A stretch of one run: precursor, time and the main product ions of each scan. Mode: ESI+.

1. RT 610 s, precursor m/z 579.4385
> 579.4377=100
> 577.4863=3
> 577.4398=5
> 576.4935=5
> 326.2073=1
> 325.2051=9
> 323.1899=2
> 295.1793=1
> 119.0597=1
> 107.0592=1

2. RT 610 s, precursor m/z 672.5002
> 672.4962=4
> 418.2532=7
> 417.2564=25
> 416.2533=100
> 353.2569=6
> 352.2507=18
> 218.1357=2

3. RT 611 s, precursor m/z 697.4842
> 697.4838=100
> 695.4850=6
> 694.5253=6
> 637.4802=6
> 576.4974=6
> 558.4821=8
> 381.2327=7
> 330.2696=15
> 274.2035=7
> 248.1871=9

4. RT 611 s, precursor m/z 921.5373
> 921.5389=30
> 903.5336=10
> 645.2321=29
> 644.2354=35
> 643.2319=83
> 642.2216=16
> 628.2230=11
> 627.2202=44
> 626.2241=48
> 625.2214=100

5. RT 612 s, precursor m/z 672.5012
> 672.4974=13
> 669.5803=3
> 669.5421=2
> 669.4922=3
> 613.4916=2
> 418.2613=7
> 417.2562=26
> 416.2537=100
> 353.2557=5
> 352.2533=22

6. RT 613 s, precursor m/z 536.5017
> 518.4901=3
> 281.2534=4
> 280.2505=18
> 263.2429=22
> 262.2394=100
> 256.2500=4
> 250.2383=8
> 94.0368=4

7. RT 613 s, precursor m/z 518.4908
> 515.3519=2
> 281.2541=6
> 280.2503=24
> 264.2474=4
> 263.2425=20
> 262.2388=100
> 256.2490=4
> 250.2388=10
> 133.0754=2
> 94.0367=2

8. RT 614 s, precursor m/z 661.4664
> 661.4668=100
> 659.5021=24
> 658.5027=37
> 602.4467=6
> 601.4456=14
> 549.3369=7
> 489.3110=10
> 226.0644=5
> 225.0592=23
> 207.0484=8

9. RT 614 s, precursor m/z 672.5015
> 672.4985=21
> 418.2550=7
> 417.2574=26
> 416.2537=100
> 353.2551=7
> 352.2520=27

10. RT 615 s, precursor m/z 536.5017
> 518.4921=3
> 282.2646=4
> 281.2545=4
> 280.2509=18
> 263.2429=22
> 262.2390=100
> 256.2504=3
> 250.2391=7
> 245.2117=2
> 94.0365=2

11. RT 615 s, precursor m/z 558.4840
> 558.4824=100
> 556.4715=5
> 555.4384=11
> 309.2078=6
> 227.1636=4
> 181.0677=4
> 147.0943=5
> 135.0570=5
> 133.0759=5
> 121.0769=6

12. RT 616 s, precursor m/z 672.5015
> 672.5028=29
> 670.5173=5
> 418.2539=5
> 417.2567=40
> 416.2526=100
> 355.2169=4
> 353.2559=10
> 352.2517=36
> 218.1362=4
> 135.0920=5

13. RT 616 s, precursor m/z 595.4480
> 595.4467=99
> 593.4453=17
> 592.6703=25
> 580.4399=27
> 579.4373=100
> 341.1987=59
> 310.2150=20
> 309.2087=20
> 285.1693=26
> 271.1562=15

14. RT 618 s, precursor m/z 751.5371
> 751.5369=100
> 749.5484=2
> 582.4584=2
> 581.4535=2
> 498.3103=5
> 497.3076=18
> 496.2963=2
> 495.2894=6
> 447.2831=1
> 313.2653=1

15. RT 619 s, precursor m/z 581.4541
> 581.4531=100
> 579.4370=25
> 578.4799=2
> 327.2193=2
> 325.2053=6
> 323.1911=4
> 301.2031=3
> 296.3182=2
> 282.2723=2
> 123.0168=2

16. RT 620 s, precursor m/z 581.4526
> 581.4521=100
> 579.4374=9
> 578.5875=1
> 578.4501=1
> 327.2182=3
> 325.2046=3
> 323.1880=3
> 301.2046=1
> 181.0638=1
> 157.0808=1

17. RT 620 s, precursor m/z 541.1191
> 541.1190=100
> 301.0477=9
> 285.2113=20
> 282.2673=10
> 267.1989=17
> 264.2541=10
> 227.1623=11
> 201.1435=7
> 159.0943=11
> 133.0766=8

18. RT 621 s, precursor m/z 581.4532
> 581.4528=100
> 579.4358=4
> 578.5868=1
> 329.2358=1
> 328.2244=1
> 327.2188=6
> 326.2048=1
> 325.2041=3

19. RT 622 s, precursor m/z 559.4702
> 557.4562=58
> 557.4128=47
> 285.2088=77
> 267.1967=69
> 227.1631=91
> 225.1466=60
> 173.1123=57
> 171.1022=45
> 159.0940=100
> 145.0774=56

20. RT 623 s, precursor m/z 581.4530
> 581.4529=100
> 579.4405=52
> 578.5891=5
> 578.4279=12
> 327.2210=13
> 325.2066=6
> 323.1873=8
> 299.2903=7
> 282.2702=8
> 209.0577=5

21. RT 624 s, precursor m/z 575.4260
> 575.4266=100
> 573.4939=19
> 573.4393=20
> 572.5040=12
> 515.4459=5
> 464.2996=6
> 463.2994=12
> 339.1777=5
> 123.0624=6
> 123.0157=6

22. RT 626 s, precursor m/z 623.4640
> 623.4646=100
> 564.4437=7
> 563.4408=13
> 558.0142=11
> 540.0030=30
> 477.9876=11
> 475.9906=6
> 455.9837=6
> 415.9646=5
> 393.9638=9

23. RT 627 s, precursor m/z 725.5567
> 725.5565=100
> 722.5539=3
> 686.4415=5
> 685.4401=7
> 667.5450=5
> 666.5461=8
> 551.3273=5
> 470.3122=11
> 469.3101=38
> 381.3438=3

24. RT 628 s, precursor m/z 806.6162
> 806.6154=100
> 803.5827=1
> 496.3235=1

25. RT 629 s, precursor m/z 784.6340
> 766.6215=13
> 604.5667=19
> 587.5589=14
> 586.5554=32
> 424.3737=16
> 328.3112=19
> 294.2668=10
> 277.2598=17
> 276.2563=100
> 259.2298=15

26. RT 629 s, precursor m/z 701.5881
> 699.5244=100
> 698.4880=54
> 639.4980=84
> 409.3763=30
> 355.2162=72
> 311.2601=37
> 215.1613=29
> 203.1649=27
> 201.1454=28
> 97.0732=34

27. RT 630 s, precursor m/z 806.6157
> 806.6163=100
> 803.6318=1

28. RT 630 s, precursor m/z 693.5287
> 693.5306=100
> 691.6302=2
> 691.5486=3
> 691.4695=2
> 690.5313=2
> 411.2652=5
> 335.2503=2
> 317.2424=2
> 161.1103=1
> 135.0934=1

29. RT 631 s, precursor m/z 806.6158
> 806.6160=100
> 804.6154=1
> 804.5692=1
> 803.6148=1
> 803.5680=1
> 365.1845=1
> 128.1189=1

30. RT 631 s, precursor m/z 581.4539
> 581.4536=100
> 579.6677=3
> 579.4359=6
> 578.5805=4
> 578.4144=3
> 327.2144=5
> 325.2039=11
> 300.3154=3
> 282.2663=3
> 133.0788=3

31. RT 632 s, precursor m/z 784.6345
> 767.6259=9
> 766.6147=11
> 604.5657=15
> 587.5604=18
> 586.5563=26
> 424.3713=15
> 328.3104=21
> 277.2574=19
> 276.2556=100
> 259.2291=11

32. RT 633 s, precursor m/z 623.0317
> 623.0312=100
> 558.0153=32
> 541.0064=11
> 540.0040=82
> 477.9871=23
> 475.9884=21
> 455.9836=18
> 413.9698=14
> 393.9643=20
> 331.9419=11

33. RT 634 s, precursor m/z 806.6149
> 806.6168=100
> 804.7181=3
> 804.6405=7
> 803.6304=7
> 803.5735=9
> 743.4792=3
> 613.4433=3
> 380.2788=3
> 191.9862=4
> 95.0580=4

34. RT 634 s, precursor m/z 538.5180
> 536.6125=4
> 520.5054=3
> 283.2692=4
> 282.2660=16
> 265.2587=19
> 264.2554=100
> 253.2567=3
> 252.2532=11

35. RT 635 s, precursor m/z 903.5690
> 903.5690=100
> 886.5648=17
> 885.5546=26
> 626.2695=38
> 625.2648=99
> 607.2552=20
> 566.2465=15
> 565.2446=29
> 538.2539=30
> 537.2468=20

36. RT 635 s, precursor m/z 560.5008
> 560.5018=100
> 558.4986=3
> 557.4884=4
> 557.4490=6
> 255.1164=3
> 195.0803=3
> 185.1124=3
> 177.1081=3
> 165.0687=3
> 97.0374=3

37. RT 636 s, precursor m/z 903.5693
> 903.5686=90
> 886.5608=16
> 885.5599=25
> 626.2695=39
> 625.2664=100
> 607.2534=16
> 565.2443=30
> 538.2545=40
> 537.2476=17
> 503.2404=15

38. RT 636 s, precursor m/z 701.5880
> 699.5387=26
> 409.3759=62
> 319.1777=100
> 311.2614=62
> 255.1961=77
> 229.1817=30
> 203.1606=27
> 159.0963=35
> 147.0950=53
> 97.0741=60

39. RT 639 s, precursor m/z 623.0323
> 623.0331=100
> 558.0126=17
> 541.0029=7
> 540.0036=66
> 477.9841=28
> 475.9916=14
> 455.9839=13
> 415.9681=11
> 413.9691=9
> 393.9651=9

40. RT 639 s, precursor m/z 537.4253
> 537.4250=100
> 535.4257=3
> 535.2360=2
> 309.2060=2
> 282.2668=4
> 265.2594=3
> 264.2566=11
> 149.1125=2
> 135.0941=2
> 121.0750=2

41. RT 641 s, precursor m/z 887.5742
> 887.5767=27
> 869.5658=12
> 610.2761=24
> 609.2694=55
> 608.2631=17
> 592.2618=41
> 591.2590=100
> 559.2312=10
> 549.2489=9
> 531.2369=17

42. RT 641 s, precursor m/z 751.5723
> 751.5717=100
> 749.5702=5
> 749.5037=3
> 748.6339=7
> 747.6271=2
> 516.3729=2
> 515.3698=2
> 469.3068=3
> 383.3593=3
> 184.0593=3

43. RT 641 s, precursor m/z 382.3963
> 382.3975=100
> 380.3810=4
> 380.1654=4
> 340.3879=4
> 339.1841=7
> 209.0606=3
> 147.0952=4
> 133.0803=5
> 123.0134=5
> 81.0404=3

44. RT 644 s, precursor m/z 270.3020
> 270.3015=100
> 226.2354=19
> 204.0398=5
> 191.0470=4
> 187.2092=7
> 186.2033=52
> 184.1875=7
> 173.1091=3
> 131.0612=3
> 102.1010=6

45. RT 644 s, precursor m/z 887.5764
> 887.5717=22
> 869.5584=9
> 610.2761=21
> 609.2705=47
> 608.2634=16
> 592.2632=40
> 591.2591=100
> 559.2330=10
> 549.2447=8
> 531.2429=11

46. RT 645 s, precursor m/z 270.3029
> 270.3018=100
> 230.1209=3
> 226.2390=8
> 187.2067=6
> 186.2019=34
> 184.1832=3
> 131.0606=3
> 102.1013=5
> 97.0706=3
> 88.0471=3

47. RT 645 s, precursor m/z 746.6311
> 746.6302=100
> 744.6087=11
> 743.5861=17
> 433.2960=3
> 384.3627=3
> 383.3579=4
> 375.2397=5
> 369.3384=5
> 184.0536=9
> 182.0602=28

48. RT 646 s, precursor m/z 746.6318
> 746.6292=100
> 744.5919=9
> 743.5974=13
> 743.5286=5
> 383.3582=3
> 375.2440=9
> 369.3427=4
> 184.0582=3
> 182.0603=21
> 147.0939=3

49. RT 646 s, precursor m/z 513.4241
> 513.4252=100
> 511.3243=4
> 511.2091=3
> 357.3862=5
> 356.3803=8
> 284.2560=4
> 283.2519=19
> 256.2539=11
> 237.0950=4
> 209.0619=5

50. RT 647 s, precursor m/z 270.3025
> 270.3023=100
> 230.1225=4
> 227.2389=5
> 226.2376=16
> 187.2032=4
> 186.2029=26
> 151.0537=5
> 145.0794=4
> 135.0575=3
> 119.0630=3

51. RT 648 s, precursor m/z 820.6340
> 820.6317=100
> 818.6120=2
> 817.7071=1
> 817.6457=1
> 817.5831=1
> 801.5812=1
> 760.5223=1
> 759.5335=2
> 753.5506=1
> 383.3664=1

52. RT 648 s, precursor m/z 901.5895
> 901.5886=35
> 870.5625=10
> 869.5635=18
> 625.2681=17
> 624.2905=12
> 623.2853=27
> 592.2632=41
> 591.2596=100
> 563.2639=11
> 531.2345=10

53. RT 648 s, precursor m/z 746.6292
> 746.6298=100
> 744.6005=9
> 743.5942=23
> 376.2464=3
> 375.2410=8
> 316.1917=3
> 184.0525=6
> 182.0599=32
> 161.1129=3
> 149.1125=3

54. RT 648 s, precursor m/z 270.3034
> 270.3023=100
> 254.2345=4
> 226.2363=12
> 187.2041=5
> 186.2027=34
> 147.0952=3
> 133.0810=3
> 97.0732=3
> 88.0476=4
> 81.0400=3

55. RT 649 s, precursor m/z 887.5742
> 887.5737=27
> 869.5620=11
> 610.2736=18
> 609.2701=48
> 608.2628=14
> 592.2630=40
> 591.2597=100
> 559.2325=9
> 549.2479=8
> 531.2380=11

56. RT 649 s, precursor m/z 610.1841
> 418.9894=13
> 357.0585=18
> 356.0622=38
> 355.0612=100
> 299.0505=34
> 284.9975=33
> 281.0376=13
> 266.9849=14
> 239.0800=31
> 221.0689=22

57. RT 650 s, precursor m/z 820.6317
> 820.6321=100
> 818.6132=1
> 817.6778=1
> 817.5989=1
> 817.5573=1
> 760.5394=1
> 759.5326=2
> 635.5342=1
> 613.5486=1
> 496.3203=1

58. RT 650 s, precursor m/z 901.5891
> 901.5831=19
> 885.5604=19
> 625.2654=55
> 623.2874=35
> 609.2381=27
> 608.2574=27
> 607.2554=42
> 592.2634=45
> 591.2609=100
> 563.2604=21

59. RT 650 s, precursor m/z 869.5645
> 869.5637=100
> 867.7123=2
> 867.6407=2
> 866.7387=1
> 594.2864=2
> 593.2732=9
> 592.2677=20
> 591.2603=52
> 533.2452=1
> 531.2422=1

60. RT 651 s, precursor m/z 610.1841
> 357.0594=18
> 356.0615=35
> 355.0612=100
> 299.0504=32
> 284.9975=32
> 281.0386=15
> 266.9854=16
> 239.0795=33
> 221.0674=22
> 167.0351=13

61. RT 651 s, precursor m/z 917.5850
> 917.5815=65
> 831.5783=6
> 830.5754=10
> 640.2856=23
> 639.2815=46
> 638.2710=6
> 607.2573=8
> 553.2713=14
> 552.2686=58
> 551.2640=100

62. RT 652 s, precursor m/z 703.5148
> 703.5137=100
> 701.5446=4
> 592.3875=7
> 591.3864=18
> 479.2565=4
> 311.2613=2
> 229.1766=2
> 215.1668=2
> 161.1115=2
> 147.0961=2

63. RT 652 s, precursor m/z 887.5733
> 887.5717=25
> 869.5627=10
> 610.2734=18
> 609.2697=45
> 608.2619=15
> 593.2642=8
> 592.2625=39
> 591.2589=100
> 559.2339=7
> 531.2372=11

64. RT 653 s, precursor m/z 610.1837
> 357.0571=16
> 356.0619=35
> 355.0608=100
> 299.0498=28
> 284.9976=32
> 281.0385=14
> 239.0797=34
> 221.0677=21
> 167.0342=13
> 149.0221=15

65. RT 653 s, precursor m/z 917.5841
> 917.5846=74
> 831.5886=8
> 830.5851=11
> 640.2828=19
> 639.2812=42
> 638.2796=9
> 607.2554=9
> 553.2673=11
> 552.2676=67
> 551.2637=100

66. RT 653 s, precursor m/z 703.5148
> 703.5137=100
> 701.5647=8
> 701.4870=4
> 592.3907=6
> 591.3866=14
> 416.2521=4
> 409.3753=5
> 311.2615=5
> 109.0725=3
> 97.0713=4

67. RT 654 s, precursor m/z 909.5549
> 909.5559=87
> 633.2590=8
> 632.2565=33
> 631.2528=100
> 613.2429=18
> 587.2621=13
> 581.2155=12
> 555.2343=21
> 538.2263=12
> 537.2248=24

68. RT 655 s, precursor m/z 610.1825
> 608.6677=67
> 400.9766=20
> 357.0667=24
> 356.0591=40
> 355.0613=100
> 299.0504=31
> 284.9948=35
> 266.9854=22
> 239.0769=31
> 221.0689=34

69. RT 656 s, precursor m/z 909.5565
> 909.5548=87
> 633.2578=10
> 632.2555=44
> 631.2521=100
> 613.2417=18
> 587.2621=22
> 581.2157=20
> 555.2357=27
> 538.2269=12
> 537.2256=29

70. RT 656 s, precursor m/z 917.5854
> 917.5865=100
> 886.5606=25
> 885.5579=43
> 640.2855=28
> 639.2817=59
> 607.2541=25
> 580.2629=14
> 579.2613=28
> 565.2461=9
> 552.2740=14

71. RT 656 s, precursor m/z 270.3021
> 270.3022=100
> 230.1251=2
> 226.2352=10
> 187.2025=5
> 186.2018=31
> 148.0647=2
> 137.1097=2
> 131.0615=2

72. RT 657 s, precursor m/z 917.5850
> 917.5847=100
> 886.5604=29
> 885.5587=47
> 640.2854=30
> 639.2823=71
> 607.2535=30
> 580.2640=21
> 579.2598=39
> 565.2437=15
> 552.2717=15

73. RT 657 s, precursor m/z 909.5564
> 909.5563=98
> 633.2617=12
> 632.2556=44
> 631.2527=100
> 613.2419=19
> 587.2643=20
> 581.2147=15
> 555.2354=18
> 538.2227=10
> 537.2238=22

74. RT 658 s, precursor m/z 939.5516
> 939.5544=9
> 661.2469=10
> 660.2428=17
> 630.2255=11
> 629.2270=23
> 628.2162=10
> 603.2303=22
> 602.2307=48
> 601.2294=100
> 555.1866=11

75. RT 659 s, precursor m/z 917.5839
> 917.5838=100
> 886.5609=27
> 885.5575=40
> 640.2847=32
> 639.2816=72
> 607.2533=31
> 580.2630=20
> 579.2590=43
> 565.2432=15
> 552.2708=15

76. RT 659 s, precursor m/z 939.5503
> 939.5543=7
> 879.5311=9
> 661.2466=11
> 660.2438=18
> 630.2236=13
> 629.2250=20
> 603.2289=25
> 602.2313=46
> 601.2291=100
> 555.1841=11

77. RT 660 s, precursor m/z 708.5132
> 665.4636=10
> 664.4570=40
> 663.4529=78
> 608.3938=43
> 607.3908=100
> 552.3292=41
> 551.3268=95
> 496.2672=23
> 495.2618=82
> 439.1981=13

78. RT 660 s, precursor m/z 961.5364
> 684.2256=26
> 683.2280=44
> 682.2228=74
> 652.2092=28
> 651.2056=56
> 625.2150=23
> 624.2163=50
> 623.2108=100
> 580.2233=27
> 579.2213=52

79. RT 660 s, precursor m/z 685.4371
> 685.4369=100

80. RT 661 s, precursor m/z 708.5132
> 664.4572=38
> 663.4544=78
> 609.3981=9
> 608.3939=43
> 607.3906=95
> 552.3303=40
> 551.3265=100
> 496.2660=26
> 495.2629=80
> 439.1987=15

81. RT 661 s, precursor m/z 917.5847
> 917.5852=100
> 886.5614=22
> 885.5496=36
> 640.2856=36
> 639.2822=89
> 607.2518=30
> 580.2631=22
> 579.2618=39
> 565.2440=19
> 552.2746=20

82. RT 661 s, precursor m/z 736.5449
> 734.6232=9
> 733.5251=5
> 670.5483=8
> 669.5452=34
> 607.3939=8
> 552.3295=5
> 551.3209=11
> 369.3450=5
> 331.1917=5
> 74.0651=100

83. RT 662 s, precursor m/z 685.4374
> 685.4369=100

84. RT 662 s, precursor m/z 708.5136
> 664.4576=33
> 663.4540=72
> 609.3975=9
> 608.3937=38
> 607.3907=95
> 552.3305=37
> 551.3268=100
> 496.2670=24
> 495.2621=86
> 439.1975=16

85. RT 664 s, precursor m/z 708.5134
> 664.4603=39
> 663.4531=64
> 608.3929=42
> 607.3888=100
> 553.3362=8
> 552.3303=41
> 551.3269=99
> 496.2654=31
> 495.2625=92
> 439.1980=17

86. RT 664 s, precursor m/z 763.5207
> 761.6469=31
> 761.5910=9
> 760.6405=30
> 378.2235=9
> 377.2207=7
> 257.2152=4
> 196.0744=4
> 184.0544=4
> 102.0998=14
> 101.0434=100

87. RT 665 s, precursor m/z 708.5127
> 664.4568=31
> 663.4528=68
> 639.4984=10
> 608.3936=29
> 607.3901=77
> 552.3304=26
> 551.3259=100
> 496.2657=25
> 495.2624=64
> 439.1986=11

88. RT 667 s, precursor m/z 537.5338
> 537.5314=3
> 300.2972=6
> 299.2941=25
> 283.2702=24
> 282.2666=100
> 281.2818=18

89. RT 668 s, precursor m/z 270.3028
> 270.3018=100
> 268.2476=3
> 227.2422=3
> 226.2368=9
> 186.2032=28
> 184.1855=2
> 102.1005=6
> 100.0858=4

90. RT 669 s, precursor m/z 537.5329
> 310.3036=2
> 300.3009=4
> 299.2922=24
> 284.2699=3
> 283.2701=24
> 282.2671=100
> 281.2823=17
> 264.2570=4

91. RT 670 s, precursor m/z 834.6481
> 834.6483=100

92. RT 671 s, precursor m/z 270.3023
> 270.3030=100
> 254.2309=3
> 230.1234=3
> 227.2421=5
> 226.2379=9
> 187.2087=2
> 186.2033=23
> 184.1875=2
> 102.0998=4

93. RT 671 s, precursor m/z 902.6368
> 857.6271=3
> 856.6349=3
> 837.6509=3
> 836.6546=17
> 835.6542=51
> 834.6495=100

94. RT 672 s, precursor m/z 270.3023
> 270.3034=100
> 226.2371=14
> 187.2063=5
> 186.2028=36
> 185.1114=2
> 170.1667=2
> 145.0801=2
> 109.0732=2
> 102.1003=2
> 100.0867=3

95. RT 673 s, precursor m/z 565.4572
> 565.4566=100
> 563.3723=3
> 333.1573=2
> 310.3036=4
> 309.2077=10
> 307.1925=5
> 264.2540=4
> 158.9425=2
> 135.0946=2
> 109.0751=2

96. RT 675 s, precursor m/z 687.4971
> 687.4982=94
> 685.6257=2
> 685.5336=4
> 685.4368=77
> 565.4631=4
> 281.1128=4
> 280.1100=10
> 279.1072=100
> 179.0455=2
> 175.1244=3

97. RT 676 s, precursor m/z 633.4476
> 567.4637=11
> 566.4604=38
> 565.4579=100

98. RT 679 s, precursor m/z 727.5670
> 727.5662=100
> 725.5699=2
> 686.4417=9
> 685.4351=17
> 588.5344=3
> 565.4553=2
> 383.3601=2
> 320.1830=10
> 319.1789=75
> 319.1239=2

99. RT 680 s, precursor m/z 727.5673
> 727.5665=100
> 725.5768=3
> 686.4367=5
> 685.4396=17
> 349.1893=3
> 321.1800=3
> 320.1811=16
> 319.1777=88

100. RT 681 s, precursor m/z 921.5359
> 921.5365=19
> 903.5240=16
> 645.2296=15
> 644.2334=20
> 643.2325=47
> 627.2208=44
> 626.2255=47
> 625.2213=100
> 552.2692=14
> 551.2676=15

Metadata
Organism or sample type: Sarcophyton trocheliophorum
MS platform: maXis
Sample: method: C18 reverse phase, ESI positive, maXis; latitude and longitude as deposited: 7.08 N, 134.26 E; extract: dichloromethane-methanol (1:1); material: soft coral tissue, dried
Dataset: Sarcophyton coral samples from Palau
